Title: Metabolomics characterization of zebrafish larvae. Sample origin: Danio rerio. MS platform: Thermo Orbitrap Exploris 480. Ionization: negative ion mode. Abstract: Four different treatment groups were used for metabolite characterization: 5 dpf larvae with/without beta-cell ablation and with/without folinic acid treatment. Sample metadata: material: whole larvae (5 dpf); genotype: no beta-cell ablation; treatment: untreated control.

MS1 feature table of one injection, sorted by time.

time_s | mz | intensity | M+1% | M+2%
740 | 185.963 | 1.6e5 | - | -
740 | 203.023 | 1.3e5 | - | -
740 | 169.995 | 9.4e4 | - | -
742 | 127.001 | 5.4e5 | - | -
743 | 184.010 | 4.3e5 | 12 | -
745 | 119.035 | 6.6e5 | 7 | 2
745 | 116.929 | 6.3e5 | - | -
746 | 112.986 | 3.0e5 | - | -
746 | 105.019 | 1.4e5 | - | -
746 | 215.960 | 7.0e4 | - | -
747 | 96.970 | 5.0e5 | - | -
747 | 232.975 | 7.9e4 | - | -
748 | 187.010 | 2.6e5 | - | -
748 | 158.893 | 1.6e5 | - | -
748 | 218.006 | 9.9e4 | - | -
748 | 164.895 | 1.8e5 | - | -
748 | 210.932 | 7.4e4 | - | -
752 | 162.893 | 4.3e5 | - | -
752 | 159.894 | 2.8e5 | - | -
752 | 161.894 | 1.7e5 | - | -
752 | 202.026 | 1.2e5 | - | -
752 | 318.848 | 7.8e4 | - | -
753 | 96.970 | 4.4e5 | - | -
754 | 160.893 | 2.8e5 | - | -
754 | 85.004 | 3.1e5 | - | -
755 | 238.870 | 7.1e5 | - | -
755 | 237.871 | 6.5e5 | - | -
755 | 236.870 | 3.9e5 | - | -
755 | 112.986 | 3.2e5 | - | -
755 | 126.965 | 3.0e5 | - | -
755 | 120.032 | 2.4e5 | - | -
755 | 147.959 | 1.2e5 | - | -
756 | 234.872 | 6.2e5 | - | -
756 | 239.871 | 4.3e5 | - | -
756 | 242.873 | 4.2e5 | - | -
756 | 202.987 | 3.6e5 | - | -
756 | 156.895 | 2.4e5 | - | -
756 | 273.891 | 1.3e5 | - | -
756 | 135.042 | 7.0e4 | - | -
760 | 96.970 | 4.5e5 | - | -
